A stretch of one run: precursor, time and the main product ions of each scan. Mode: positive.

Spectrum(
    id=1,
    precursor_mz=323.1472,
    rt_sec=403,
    mz=[239.0727, 241.0440, 255.0655, 272.0626, 281.0794, 281.1151, 281.3204, 282.0840, 283.1322, 285.1123, 290.0837, 297.1111, 299.0868, 299.1467, 320.8925, 321.1700, 321.1974, 323.1472],
    intensity=[11, 7, 4, 3, 40, 4, 3, 7, 4, 9, 3, 7, 16, 3, 3, 4, 8, 100]
)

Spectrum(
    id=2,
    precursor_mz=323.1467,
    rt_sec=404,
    mz=[173.9952, 181.0690, 183.0763, 211.0791, 227.0711, 239.0737, 241.0576, 251.1214, 255.0602, 259.1017, 271.0893, 281.0791, 282.0844, 285.1082, 297.1116, 299.0866, 300.0929, 323.1464],
    intensity=[3, 3, 4, 4, 6, 11, 4, 3, 7, 4, 3, 29, 4, 4, 4, 5, 4, 100]
)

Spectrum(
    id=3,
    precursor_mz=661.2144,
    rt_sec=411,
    mz=[400.1534, 401.1562, 414.1658, 428.1807, 429.1907, 455.1720, 483.1635, 527.1531, 530.2141, 539.1907, 574.2059, 575.2066, 576.2070, 615.2081, 643.2073, 644.2083, 645.2088, 661.2151],
    intensity=[26, 24, 16, 17, 47, 30, 30, 19, 24, 25, 100, 35, 20, 33, 75, 38, 16, 89]
)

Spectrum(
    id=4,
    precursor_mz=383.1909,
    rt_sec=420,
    mz=[130.0983, 131.1274, 175.1186, 215.0364, 229.0862, 243.1189, 245.1179, 257.0608, 257.0889, 313.1422, 314.1496, 331.6875, 361.1921, 361.6949, 362.1890, 371.1022, 380.1087, 383.1893],
    intensity=[3, 3, 14, 3, 2, 3, 3, 2, 2, 11, 4, 2, 10, 5, 2, 3, 3, 100]
)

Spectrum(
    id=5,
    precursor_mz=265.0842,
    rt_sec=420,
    mz=[107.0862, 120.0311, 123.0375, 139.0760, 150.8043, 151.0711, 152.0554, 159.0302, 174.0514, 177.0523, 188.0658, 198.0680, 202.8838, 207.1180, 225.2194, 226.0230, 241.0563, 265.0851],
    intensity=[21, 9, 11, 9, 14, 9, 15, 11, 12, 9, 9, 9, 9, 9, 8, 11, 11, 100]
)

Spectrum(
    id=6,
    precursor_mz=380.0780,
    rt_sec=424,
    mz=[121.0987, 132.0445, 147.1187, 173.0579, 186.0554, 187.0597, 193.1437, 201.0565, 217.0155, 257.0751, 258.0853, 271.0965, 313.1422, 322.0899, 322.1348, 358.0744, 371.0965, 380.0780],
    intensity=[3, 2, 3, 3, 12, 2, 2, 3, 8, 3, 3, 4, 21, 2, 2, 2, 5, 100]
)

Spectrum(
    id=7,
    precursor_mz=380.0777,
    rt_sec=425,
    mz=[89.0609, 132.0437, 133.0874, 186.0510, 187.0572, 193.0821, 204.0332, 204.0625, 217.0129, 257.0856, 259.1009, 271.1049, 313.1421, 314.1482, 355.1909, 361.2038, 371.1035, 380.0779],
    intensity=[2, 1, 2, 11, 1, 1, 1, 3, 3, 2, 1, 1, 12, 3, 1, 1, 3, 100]
)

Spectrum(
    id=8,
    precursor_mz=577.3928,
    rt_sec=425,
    mz=[85.1002, 107.0850, 183.0991, 243.1717, 324.1520, 345.2401, 346.2494, 349.1382, 350.1395, 353.2670, 360.1911, 367.2082, 461.2210, 502.1844, 528.6564, 555.6121, 575.2560, 577.3927],
    intensity=[2, 2, 2, 2, 2, 3, 5, 10, 3, 2, 2, 2, 2, 2, 2, 2, 2, 100]
)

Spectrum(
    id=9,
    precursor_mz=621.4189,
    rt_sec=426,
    mz=[363.2163, 380.0790, 381.0814, 382.0726, 395.1107, 448.1837, 449.1917, 461.1978, 463.2138, 477.1927, 519.2102, 521.2224, 551.2244, 565.2352, 581.2274, 607.2550, 610.2463, 621.4176],
    intensity=[3, 43, 6, 11, 4, 3, 3, 2, 6, 2, 2, 3, 3, 4, 3, 3, 6, 100]
)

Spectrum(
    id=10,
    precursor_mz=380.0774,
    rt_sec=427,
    mz=[185.0544, 186.0544, 193.0851, 202.1201, 213.0590, 236.0971, 244.1206, 248.1093, 257.0637, 257.1084, 266.1302, 271.0946, 278.1138, 308.0666, 313.1449, 328.1046, 331.8423, 380.0744],
    intensity=[11, 12, 26, 15, 17, 16, 12, 14, 20, 11, 18, 17, 11, 11, 77, 13, 13, 100]
)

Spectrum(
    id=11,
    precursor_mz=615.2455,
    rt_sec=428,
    mz=[338.1495, 405.1659, 420.1913, 434.2144, 436.2252, 447.2194, 452.2292, 461.2315, 490.1896, 491.2002, 496.2553, 499.2752, 535.2344, 536.2032, 537.2100, 538.2145, 613.2354, 615.2481],
    intensity=[7, 7, 11, 16, 8, 8, 8, 8, 8, 11, 8, 7, 10, 56, 36, 28, 11, 100]
)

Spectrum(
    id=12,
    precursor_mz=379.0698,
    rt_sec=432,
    mz=[90.9804, 186.0345, 210.0696, 215.0327, 215.0762, 216.0090, 257.0859, 263.0703, 271.0927, 279.2385, 283.0892, 313.1451, 314.1447, 321.0611, 336.0193, 362.1035, 371.1090, 377.1152],
    intensity=[17, 15, 17, 15, 20, 100, 32, 16, 21, 23, 15, 93, 18, 15, 15, 16, 27, 17]
)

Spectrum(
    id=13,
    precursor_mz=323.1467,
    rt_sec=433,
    mz=[89.0643, 109.1018, 151.0947, 199.0110, 209.0797, 213.0537, 229.0468, 239.0683, 241.0456, 255.0589, 259.1026, 280.2602, 281.0798, 282.0854, 297.1045, 299.0856, 304.1686, 323.1475],
    intensity=[4, 5, 7, 4, 4, 5, 4, 9, 4, 4, 7, 4, 51, 12, 4, 17, 4, 100]
)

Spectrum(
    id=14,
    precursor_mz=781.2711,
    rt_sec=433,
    mz=[87.9990, 410.0890, 447.2240, 475.2122, 476.2193, 503.2076, 507.2336, 531.2343, 535.2236, 540.2883, 548.2426, 605.2868, 607.2540, 608.2625, 609.2616, 610.2598, 779.3861, 781.2745],
    intensity=[5, 6, 8, 31, 9, 7, 5, 8, 13, 5, 8, 5, 24, 100, 54, 10, 14, 6]
)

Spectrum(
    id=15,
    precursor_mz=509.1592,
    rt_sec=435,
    mz=[164.0423, 229.0787, 251.0687, 252.0732, 265.0854, 267.1060, 267.1622, 269.0769, 273.0787, 278.1471, 281.0779, 282.0907, 283.2208, 299.0899, 300.0996, 314.0452, 382.2143, 507.3223],
    intensity=[5, 5, 39, 16, 20, 5, 5, 10, 8, 8, 100, 10, 7, 19, 7, 5, 5, 8]
)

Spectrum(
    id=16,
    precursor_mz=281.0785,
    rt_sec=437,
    mz=[84.0934, 95.0828, 108.0744, 131.0030, 136.9287, 149.0302, 154.9414, 168.0563, 179.0335, 189.0661, 211.1111, 246.9911, 258.0837, 261.1130, 270.1219, 273.7299, 279.1334, 281.0805],
    intensity=[8, 11, 7, 9, 13, 8, 9, 7, 7, 9, 7, 7, 10, 9, 7, 9, 16, 100]
)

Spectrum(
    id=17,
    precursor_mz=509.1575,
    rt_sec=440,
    mz=[195.0035, 196.0015, 203.0865, 251.0676, 252.0702, 257.2439, 265.0816, 266.0876, 267.0993, 269.0719, 269.0890, 281.0798, 282.0795, 299.0913, 313.2749, 506.2576, 507.2722, 507.3258],
    intensity=[44, 5, 5, 55, 10, 6, 20, 9, 12, 6, 6, 100, 18, 15, 7, 8, 26, 8]
)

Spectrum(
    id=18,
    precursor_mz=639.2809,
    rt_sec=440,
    mz=[159.0353, 323.1441, 392.1902, 412.1096, 433.2050, 464.2190, 478.1932, 523.2182, 549.2316, 550.2264, 595.2549, 611.1780, 622.2786, 624.2744, 635.4327, 636.4387, 637.3021, 639.2857],
    intensity=[6, 6, 8, 6, 9, 10, 7, 6, 8, 6, 15, 6, 6, 6, 9, 25, 6, 100]
)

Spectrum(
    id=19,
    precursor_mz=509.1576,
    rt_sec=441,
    mz=[85.1021, 149.1314, 195.0027, 229.0773, 251.0694, 252.0703, 265.0821, 269.0823, 281.0794, 282.0804, 283.2282, 299.0960, 313.2756, 323.1205, 371.1173, 386.1208, 507.2702, 507.3388],
    intensity=[12, 6, 44, 7, 53, 13, 14, 7, 100, 18, 11, 8, 23, 5, 12, 6, 56, 14]
)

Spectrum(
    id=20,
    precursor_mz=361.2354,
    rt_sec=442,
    mz=[137.0241, 137.0538, 139.0047, 188.9705, 229.0807, 243.0638, 266.0496, 277.1688, 293.0169, 298.0782, 299.1803, 301.0666, 326.0820, 330.0764, 336.9904, 343.0840, 359.1151, 361.2328],
    intensity=[6, 5, 5, 6, 11, 5, 5, 9, 6, 8, 8, 6, 9, 11, 8, 9, 23, 100]
)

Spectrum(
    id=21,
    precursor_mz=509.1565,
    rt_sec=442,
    mz=[195.0016, 243.0673, 251.0686, 252.0697, 253.1449, 265.0845, 266.0803, 281.0792, 282.0856, 299.0876, 300.1003, 313.2734, 365.2572, 371.1095, 389.1906, 410.1228, 423.1525, 507.2652],
    intensity=[14, 6, 27, 8, 5, 33, 6, 100, 18, 31, 5, 5, 5, 19, 5, 6, 6, 25]
)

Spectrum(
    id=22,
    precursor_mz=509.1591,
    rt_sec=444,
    mz=[159.0460, 229.0851, 237.1197, 251.0700, 252.0692, 259.0908, 265.0580, 265.0844, 267.1003, 269.0783, 270.0860, 281.0212, 281.0806, 282.0802, 299.0921, 385.6545, 491.1283, 507.3600],
    intensity=[4, 5, 4, 33, 9, 6, 5, 30, 4, 12, 4, 4, 100, 14, 23, 4, 4, 4]
)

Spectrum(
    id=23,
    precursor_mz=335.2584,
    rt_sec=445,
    mz=[81.0690, 93.0521, 93.0706, 95.0834, 97.0660, 135.1154, 141.0689, 143.0841, 151.1534, 193.1216, 199.2521, 217.1192, 270.9445, 287.1078, 315.1134, 317.2500, 325.6712, 335.2603],
    intensity=[12, 7, 7, 15, 10, 12, 8, 7, 9, 8, 8, 7, 8, 12, 12, 8, 8, 100]
)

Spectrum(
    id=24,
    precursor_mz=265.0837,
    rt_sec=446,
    mz=[83.0865, 95.0846, 97.9701, 110.9740, 135.1168, 136.9344, 170.0492, 174.0317, 189.1662, 200.0644, 205.1940, 219.1416, 233.0546, 233.1846, 234.2283, 251.0728, 263.2410, 265.0862],
    intensity=[12, 11, 13, 10, 12, 12, 16, 14, 13, 11, 39, 14, 11, 10, 13, 13, 19, 100]
)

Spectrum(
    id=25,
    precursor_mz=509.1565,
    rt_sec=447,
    mz=[124.9427, 251.0690, 252.0721, 263.2470, 265.0832, 267.1145, 269.0734, 270.0937, 280.1296, 281.0787, 281.1696, 282.0848, 299.0911, 300.0872, 327.3046, 368.0935, 506.2459, 507.2336],
    intensity=[6, 40, 7, 6, 20, 9, 11, 10, 6, 100, 8, 9, 23, 7, 6, 6, 12, 6]
)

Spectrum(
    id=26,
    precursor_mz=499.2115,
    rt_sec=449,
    mz=[111.0450, 123.0402, 145.0578, 164.9617, 229.0474, 229.0919, 259.0975, 267.1005, 268.0996, 317.1797, 318.1911, 335.1863, 391.0829, 393.1138, 457.1986, 481.3826, 497.2169, 499.2169],
    intensity=[13, 18, 12, 21, 14, 13, 63, 20, 20, 24, 15, 16, 14, 21, 12, 14, 14, 100]
)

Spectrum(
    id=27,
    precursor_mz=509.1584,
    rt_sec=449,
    mz=[123.1162, 211.0739, 223.1301, 229.0847, 251.0656, 252.0736, 265.0823, 269.0777, 279.1815, 281.0797, 282.0820, 299.0888, 312.2893, 331.1545, 339.3086, 371.1166, 463.2082, 474.2047],
    intensity=[10, 7, 6, 11, 67, 12, 33, 10, 6, 100, 29, 12, 19, 5, 5, 34, 6, 5]
)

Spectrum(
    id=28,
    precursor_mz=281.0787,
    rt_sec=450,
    mz=[109.1040, 137.0151, 157.0663, 158.9055, 163.0212, 167.0760, 168.8929, 185.0228, 201.0189, 221.1023, 226.1828, 232.1830, 241.0660, 241.1633, 246.9815, 258.0752, 268.0421, 281.0808],
    intensity=[6, 8, 6, 7, 9, 11, 10, 5, 6, 5, 5, 7, 7, 8, 6, 9, 6, 100]
)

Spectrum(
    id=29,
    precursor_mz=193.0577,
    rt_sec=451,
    mz=[84.1137, 98.9750, 105.9512, 121.1021, 131.0227, 133.0992, 135.0444, 143.0832, 152.0290, 155.0850, 157.2016, 159.1163, 161.0363, 170.0401, 182.0520, 182.1130, 183.0833, 187.0688],
    intensity=[14, 9, 7, 9, 15, 11, 36, 15, 39, 36, 8, 8, 46, 100, 12, 12, 10, 11]
)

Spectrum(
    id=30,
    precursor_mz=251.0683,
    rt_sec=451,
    mz=[105.0310, 120.0456, 121.1043, 140.1153, 181.0725, 182.9725, 192.9447, 194.1303, 195.0656, 205.0687, 206.0928, 210.9696, 212.0659, 215.1748, 235.1291, 239.1160, 245.1028, 251.0699],
    intensity=[4, 8, 4, 5, 5, 5, 4, 6, 9, 8, 6, 11, 5, 5, 4, 5, 3, 100]
)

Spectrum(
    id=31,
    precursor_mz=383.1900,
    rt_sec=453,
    mz=[87.0794, 116.0707, 130.0984, 131.1273, 158.0926, 175.1193, 176.1195, 238.1273, 243.1235, 257.0748, 266.1255, 313.1452, 361.1977, 361.6928, 371.1006, 383.1894],
    intensity=[3, 12, 18, 3, 4, 100, 6, 3, 4, 4, 2, 7, 13, 7, 6, 66]
)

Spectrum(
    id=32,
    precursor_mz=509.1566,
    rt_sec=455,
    mz=[175.1183, 216.1440, 229.0918, 239.2377, 251.0694, 252.0674, 265.0847, 269.0843, 280.1395, 281.0109, 281.0791, 282.0820, 299.0905, 313.2714, 314.2746, 331.2841, 460.2183, 507.2664],
    intensity=[7, 8, 7, 8, 52, 7, 22, 10, 7, 7, 100, 16, 46, 18, 11, 9, 8, 32]
)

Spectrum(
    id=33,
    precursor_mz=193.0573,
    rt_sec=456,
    mz=[123.0084, 128.0069, 135.0415, 143.0288, 143.1693, 144.0286, 152.0322, 160.0144, 161.0357, 170.0383, 170.1940, 174.0934, 176.0353, 177.0637, 178.0483, 179.0453, 181.0321, 182.0760],
    intensity=[17, 15, 26, 17, 14, 12, 16, 16, 100, 18, 11, 11, 15, 14, 14, 26, 17, 19]
)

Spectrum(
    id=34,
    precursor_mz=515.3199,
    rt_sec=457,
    mz=[177.0367, 203.1793, 209.0216, 229.0874, 238.0514, 259.0974, 261.2161, 268.3118, 275.1286, 318.0229, 333.1477, 335.2589, 372.1012, 374.0927, 385.1885, 432.2421, 513.2628, 515.3203],
    intensity=[2, 2, 2, 4, 2, 12, 2, 2, 2, 2, 3, 2, 2, 2, 3, 2, 3, 100]
)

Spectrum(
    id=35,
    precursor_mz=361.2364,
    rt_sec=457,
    mz=[123.1149, 132.0466, 154.0006, 162.0681, 163.1480, 171.9842, 215.0610, 271.0749, 276.0687, 281.0800, 292.1378, 313.3258, 320.1733, 357.0336, 358.1636, 359.1133, 359.2002, 361.2383],
    intensity=[8, 5, 5, 8, 9, 5, 5, 5, 6, 6, 6, 5, 8, 7, 7, 15, 7, 100]
)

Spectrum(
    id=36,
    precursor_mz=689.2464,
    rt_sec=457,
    mz=[455.1729, 483.1654, 484.1635, 527.1566, 528.1592, 539.1964, 540.1927, 542.1785, 557.1976, 602.2408, 603.2423, 615.2107, 616.2155, 617.2172, 643.2057, 644.2111, 645.2035, 689.2481],
    intensity=[27, 26, 17, 32, 13, 23, 15, 12, 13, 31, 14, 35, 21, 14, 100, 81, 36, 28]
)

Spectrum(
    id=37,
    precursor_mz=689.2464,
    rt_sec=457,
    mz=[455.1681, 483.1667, 484.1626, 511.1556, 523.1577, 527.1537, 528.1590, 538.1782, 539.1952, 602.2361, 603.2416, 615.2091, 616.2126, 643.2042, 644.2078, 645.2090, 646.2073, 689.2482],
    intensity=[8, 8, 5, 5, 5, 11, 7, 5, 11, 13, 7, 16, 7, 100, 62, 27, 7, 19]
)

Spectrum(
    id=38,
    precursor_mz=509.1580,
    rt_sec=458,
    mz=[229.0844, 251.0696, 252.0670, 264.0930, 265.0790, 267.1394, 269.0786, 281.0803, 281.2959, 282.0779, 288.0784, 299.0930, 331.2964, 378.2086, 386.1073, 429.2147, 462.2256, 488.2459],
    intensity=[20, 44, 22, 7, 8, 7, 18, 100, 7, 17, 6, 24, 8, 7, 11, 8, 7, 7]
)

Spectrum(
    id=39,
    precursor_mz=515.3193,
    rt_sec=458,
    mz=[130.9979, 156.0317, 206.0816, 219.1764, 229.0848, 230.0912, 243.1039, 243.1744, 259.0970, 283.0959, 324.1479, 367.1709, 374.1643, 376.1554, 479.1341, 483.6705, 513.2728, 515.3221],
    intensity=[7, 6, 6, 7, 13, 7, 8, 6, 33, 7, 6, 6, 8, 6, 6, 6, 18, 100]
)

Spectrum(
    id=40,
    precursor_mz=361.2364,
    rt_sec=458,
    mz=[113.0587, 116.0701, 123.0784, 151.0828, 177.1301, 211.0722, 229.0844, 230.0866, 251.0617, 298.0843, 302.0830, 302.1473, 307.1241, 326.0880, 343.0919, 359.1115, 359.2055, 361.2381],
    intensity=[6, 7, 6, 7, 6, 6, 10, 6, 6, 6, 7, 6, 11, 6, 6, 15, 7, 100]
)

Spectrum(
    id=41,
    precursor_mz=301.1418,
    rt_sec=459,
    mz=[137.0994, 159.1161, 167.1123, 169.0134, 170.0390, 175.0384, 181.1228, 182.0510, 183.1196, 191.0856, 229.0496, 231.1043, 241.1505, 243.1026, 255.0620, 290.0936, 297.0682, 301.1379],
    intensity=[8, 15, 7, 7, 7, 34, 32, 8, 9, 10, 12, 7, 16, 11, 13, 8, 13, 100]
)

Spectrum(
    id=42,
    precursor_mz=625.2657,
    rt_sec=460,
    mz=[301.1436, 389.1231, 462.1643, 488.2086, 490.2044, 501.2325, 507.2319, 519.2306, 531.2447, 532.2339, 575.2300, 579.2180, 593.2365, 607.2509, 608.2512, 623.2447, 623.2972, 625.2613],
    intensity=[28, 21, 9, 9, 8, 18, 9, 12, 10, 8, 25, 8, 17, 38, 20, 28, 21, 100]
)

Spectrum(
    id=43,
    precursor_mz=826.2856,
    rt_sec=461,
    mz=[175.1179, 490.1219, 501.3586, 520.1446, 522.1346, 535.1301, 546.1471, 547.1177, 549.1208, 550.1465, 592.1537, 593.1550, 594.1472, 595.1500, 652.1757, 653.1752, 654.1718, 655.1740],
    intensity=[70, 9, 7, 13, 8, 9, 10, 23, 9, 9, 100, 20, 32, 9, 59, 24, 27, 11]
)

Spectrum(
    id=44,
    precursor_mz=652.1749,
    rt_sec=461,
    mz=[125.0569, 175.1172, 229.0841, 327.1712, 408.0862, 411.0876, 470.1906, 492.1299, 494.1263, 498.0991, 520.1353, 521.1384, 547.1096, 549.1222, 564.1583, 592.1495, 593.1592, 652.1771],
    intensity=[23, 34, 30, 36, 22, 30, 21, 52, 39, 23, 46, 40, 32, 21, 37, 100, 43, 70]
)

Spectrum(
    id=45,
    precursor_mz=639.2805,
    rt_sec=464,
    mz=[199.1487, 388.1562, 411.1054, 412.1143, 449.1975, 464.2220, 479.2084, 523.2517, 536.2313, 537.2494, 550.2240, 565.2416, 567.2664, 596.2664, 608.2678, 624.2637, 625.2718, 639.2820],
    intensity=[7, 7, 12, 10, 23, 7, 9, 9, 8, 12, 7, 16, 9, 7, 8, 15, 10, 100]
)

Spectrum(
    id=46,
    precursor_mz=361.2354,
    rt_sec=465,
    mz=[80.9489, 90.9761, 101.0692, 111.1141, 129.0150, 131.0850, 136.0177, 140.1162, 156.9462, 201.0608, 241.0460, 247.0586, 250.0721, 263.1617, 266.0708, 326.0808, 331.0457, 359.1169],
    intensity=[45, 34, 39, 37, 33, 70, 32, 34, 33, 39, 45, 34, 43, 41, 34, 56, 45, 100]
)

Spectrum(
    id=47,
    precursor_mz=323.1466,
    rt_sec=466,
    mz=[92.8577, 95.0238, 129.0826, 225.0722, 229.0863, 239.0677, 241.0506, 243.0651, 253.0957, 255.0646, 281.0792, 282.0883, 285.1140, 297.1113, 299.0925, 313.1041, 315.0457, 323.1460],
    intensity=[4, 4, 4, 4, 4, 5, 9, 9, 6, 6, 47, 8, 8, 7, 5, 4, 4, 100]
)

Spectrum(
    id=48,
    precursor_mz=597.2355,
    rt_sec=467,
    mz=[165.0940, 175.0099, 192.1075, 213.0588, 221.1557, 263.1254, 269.2055, 349.1424, 449.1337, 467.1736, 475.2096, 476.2280, 507.2379, 508.2432, 525.2417, 553.2519, 594.2880, 597.2355],
    intensity=[56, 21, 23, 34, 62, 23, 22, 21, 22, 22, 36, 22, 26, 35, 31, 26, 25, 100]
)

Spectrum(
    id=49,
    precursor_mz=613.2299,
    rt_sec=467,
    mz=[399.1461, 414.1603, 429.1850, 442.1558, 456.1745, 457.1790, 481.1519, 509.1519, 523.1637, 539.1906, 540.1981, 541.2017, 585.2352, 586.2373, 587.2394, 588.2323, 611.2769, 613.2322],
    intensity=[6, 7, 4, 9, 11, 5, 7, 7, 5, 41, 21, 7, 68, 46, 14, 4, 7, 100]
)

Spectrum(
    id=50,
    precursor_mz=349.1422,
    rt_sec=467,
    mz=[95.0852, 105.0142, 135.0972, 148.9907, 152.1102, 176.1496, 185.0637, 203.1785, 214.1207, 227.0692, 259.0972, 281.1231, 303.0823, 309.7707, 313.0881, 330.1364, 347.2593, 349.1425],
    intensity=[5, 5, 5, 5, 7, 5, 5, 5, 5, 5, 7, 10, 7, 5, 9, 5, 5, 100]
)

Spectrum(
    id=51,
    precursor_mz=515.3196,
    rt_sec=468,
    mz=[75.0442, 136.0529, 161.1319, 205.0553, 213.0524, 259.0491, 259.1045, 260.0933, 261.1090, 284.1162, 288.0797, 321.0540, 382.0824, 399.7845, 413.0831, 483.1686, 494.1434, 515.3213],
    intensity=[5, 6, 6, 6, 8, 5, 25, 10, 6, 6, 7, 6, 6, 6, 6, 6, 6, 100]
)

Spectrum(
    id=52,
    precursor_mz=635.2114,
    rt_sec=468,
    mz=[177.0478, 221.1505, 251.0685, 264.8299, 308.1280, 311.2160, 331.0430, 361.2452, 378.1052, 388.0372, 405.1926, 411.1075, 480.1504, 507.1954, 592.2318, 632.2794, 633.4242, 635.2121],
    intensity=[21, 21, 24, 16, 15, 18, 17, 17, 16, 15, 20, 17, 19, 17, 16, 19, 23, 100]
)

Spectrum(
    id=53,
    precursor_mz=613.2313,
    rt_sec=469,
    mz=[281.0734, 379.0790, 384.1092, 396.2125, 415.1649, 421.0825, 435.2053, 463.2173, 487.6524, 496.1785, 539.2014, 551.2637, 576.2159, 585.2435, 586.2311, 610.2747, 611.2883, 613.2318],
    intensity=[10, 11, 15, 9, 11, 10, 11, 9, 14, 11, 16, 14, 9, 21, 18, 17, 100, 44]
)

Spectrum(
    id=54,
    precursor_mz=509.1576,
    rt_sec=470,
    mz=[83.0859, 155.0095, 228.2061, 239.2369, 251.0704, 252.0715, 265.0822, 267.0867, 269.0800, 280.1310, 281.0789, 282.0845, 313.2705, 339.2894, 340.2887, 419.2515, 475.2826, 507.1463],
    intensity=[4, 3, 3, 11, 16, 10, 10, 3, 4, 4, 34, 6, 6, 100, 5, 4, 7, 3]
)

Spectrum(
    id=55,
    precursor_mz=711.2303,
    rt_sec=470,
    mz=[86.1009, 95.0914, 335.1931, 400.1506, 413.1652, 414.1692, 429.1893, 442.1582, 443.1617, 456.1781, 472.1616, 539.1904, 540.2017, 585.2363, 586.2373, 587.2429, 588.2344, 711.2289],
    intensity=[8, 8, 8, 14, 18, 9, 9, 27, 17, 18, 9, 22, 12, 100, 80, 42, 26, 43]
)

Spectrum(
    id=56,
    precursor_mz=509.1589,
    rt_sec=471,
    mz=[95.0840, 155.0075, 251.0690, 252.0752, 265.0823, 265.2548, 269.0771, 281.0798, 282.0822, 283.0975, 299.0920, 332.2950, 339.2357, 339.2906, 340.2977, 475.2751, 475.2989, 493.2974],
    intensity=[5, 6, 45, 7, 14, 6, 6, 85, 10, 5, 15, 4, 6, 100, 13, 5, 5, 7]
)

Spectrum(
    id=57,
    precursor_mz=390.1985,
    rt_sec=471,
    mz=[116.0712, 130.0957, 136.9281, 175.1201, 176.1225, 207.0927, 224.0591, 229.0916, 283.0604, 322.1343, 324.1707, 331.0850, 339.1194, 349.1450, 368.2055, 369.1138, 379.1077, 390.1979],
    intensity=[8, 13, 9, 100, 11, 6, 8, 9, 9, 7, 6, 6, 7, 37, 7, 11, 16, 51]
)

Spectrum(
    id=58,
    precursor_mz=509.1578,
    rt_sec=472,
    mz=[144.0435, 156.0134, 251.0695, 252.0640, 265.0873, 267.1002, 269.0818, 281.0800, 282.0815, 283.0869, 299.0435, 299.0883, 300.0937, 339.2896, 340.2921, 387.1089, 507.1849, 507.3325],
    intensity=[4, 6, 46, 6, 27, 7, 11, 100, 17, 5, 4, 12, 5, 56, 8, 4, 7, 5]
)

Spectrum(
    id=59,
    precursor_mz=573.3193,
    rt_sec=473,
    mz=[81.0319, 125.0577, 139.0064, 141.0245, 183.1014, 231.0545, 243.1696, 250.1057, 313.2137, 345.2403, 346.2451, 349.1425, 350.1453, 365.0526, 449.2123, 523.6164, 551.0692, 571.3544],
    intensity=[29, 32, 10, 13, 16, 8, 50, 10, 8, 100, 29, 56, 20, 9, 9, 10, 9, 9]
)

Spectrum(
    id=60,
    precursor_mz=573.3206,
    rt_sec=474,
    mz=[81.0313, 105.0668, 119.0905, 125.0575, 239.0652, 243.1717, 244.1789, 249.1373, 311.0686, 316.1815, 327.1577, 345.1991, 345.2416, 346.2386, 349.1437, 350.1476, 350.1759, 517.2303],
    intensity=[15, 8, 8, 34, 10, 54, 11, 8, 9, 9, 11, 8, 87, 21, 100, 14, 8, 9]
)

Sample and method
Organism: Citrus sinensis
Mass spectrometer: maXis 4G
Preparation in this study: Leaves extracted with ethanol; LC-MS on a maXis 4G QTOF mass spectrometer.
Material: leaf
Method: maXis 4G LC-MS
Extract: ethanol
Project: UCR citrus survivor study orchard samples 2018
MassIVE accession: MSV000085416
